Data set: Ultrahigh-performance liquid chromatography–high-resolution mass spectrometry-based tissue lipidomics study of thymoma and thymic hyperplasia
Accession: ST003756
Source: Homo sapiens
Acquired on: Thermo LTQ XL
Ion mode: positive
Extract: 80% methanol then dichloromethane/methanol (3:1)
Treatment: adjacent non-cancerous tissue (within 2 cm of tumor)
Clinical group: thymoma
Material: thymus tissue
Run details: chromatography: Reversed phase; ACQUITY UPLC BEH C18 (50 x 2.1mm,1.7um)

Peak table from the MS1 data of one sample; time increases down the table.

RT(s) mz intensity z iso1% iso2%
324 886.578 9.7e3 - - -
325 103.122 3.8e4 - - -
325 795.563 2.9e4 1 45 14
325 774.562 2.8e4 1 39 7
325 808.509 1.3e4 1 46 -
326 878.610 4.5e4 1 54 12
326 829.676 1.3e4 1 50 -
326 790.592 7.6e3 1 57 -
327 490.290 7.2e3 - - -
328 727.572 1.3e4 1 48 -
328 856.581 1.1e4 1 59 -
328 904.625 8.7e3 1 45 -
329 800.577 1.6e4 1 48 -
329 766.536 1.2e4 1 55 -
329 782.531 7.3e3 1 37 -
329 272.937 7.0e3 - - -
329 116.081 6.5e3 - - -
330 196.760 1.2e4 - - -
330 273.493 8.1e3 - - -
330 887.581 6.7e3 - - -
330 806.637 6.4e3 - - -
331 788.520 3.3e4 1 49 16
331 384.934 1.5e4 - - -
331 305.078 1.3e4 - - -
331 251.143 1.1e4 - - -
331 150.112 8.1e3 - - -
331 194.060 6.8e3 - - -
331 786.598 6.8e3 - - -
332 250.956 8.3e4 - - -
332 369.351 5.9e4 1 18 -
332 122.080 2.4e4 - - -
332 267.982 2.1e4 - - -
332 265.008 1.7e4 - - -
332 105.042 1.6e4 - - -
332 201.008 1.5e4 - - -
332 136.061 1.2e4 - - -
332 223.148 9.4e3 - - -
332 134.986 8.6e3 - - -
332 198.654 7.5e3 - - -
332 259.966 7.0e3 - - -
332 318.943 6.4e3 - - -
332 828.548 6.4e3 - - -
332 494.564 6.2e3 - - -
332 293.961 6.2e3 - - -
333 221.060 1.9e4 - - -
333 338.341 1.5e4 1 24 -
333 378.999 1.3e4 - - -
333 283.018 1.1e4 - - -
333 487.037 1.0e4 - - -
333 294.981 6.8e3 - - -
334 384.346 6.0e4 1 16 -
334 584.559 2.6e4 1 28 -
334 196.762 1.1e4 - - -
334 807.611 1.1e4 - - -
334 791.560 1.1e4 - - -
334 336.007 8.6e3 - - -
334 806.505 6.9e3 - - -
335 832.583 8.8e4 1 41 12
336 806.534 2.1e4 1 48 -
336 807.603 1.0e4 - - -
336 756.592 7.2e3 - - -
337 324.216 3.5e4 - - -
337 922.635 3.0e4 1 51 19
337 827.660 2.9e4 1 56 -
337 756.521 9.3e3 - - -
337 198.651 7.4e3 - - -
337 818.587 7.4e3 1 63 -
337 224.956 6.6e3 - - -
337 760.546 6.4e3 1 42 -
338 771.563 4.4e4 1 42 14
338 738.505 1.1e4 1 41 -
338 240.180 7.4e3 - - -
339 703.573 4.2e4 1 46 8
339 784.546 2.3e4 1 46 8
339 196.755 1.0e4 - - -
340 460.267 1.2e4 - - -
341 117.138 6.3e4 - - -
343 836.563 3.8e4 1 38 -
343 842.587 1.1e4 1 47 -
344 904.588 1.8e4 1 45 15
344 386.376 7.0e3 - - -
345 369.351 6.8e4 1 18 -
346 429.404 8.1e4 - - -
346 721.584 6.7e4 1 35 6
346 556.564 1.7e4 1 42 -
346 930.602 1.2e4 1 56 -
346 692.520 1.1e4 1 32 -
346 862.579 7.9e3 1 74 -
348 782.541 2.8e4 1 43 14
348 538.481 6.9e3 - - -
349 100.288 2.6e4 - - -
349 100.399 9.6e3 - - -
350 804.548 1.3e4 1 41 -
351 907.527 6.9e3 - - -
352 782.597 2.3e4 1 37 -
352 783.600 1.1e4 - - -
352 782.518 7.8e3 - - -
353 540.512 7.2e3 - - -
353 782.496 7.1e3 1 50 -
354 174.160 6.8e4 - - -
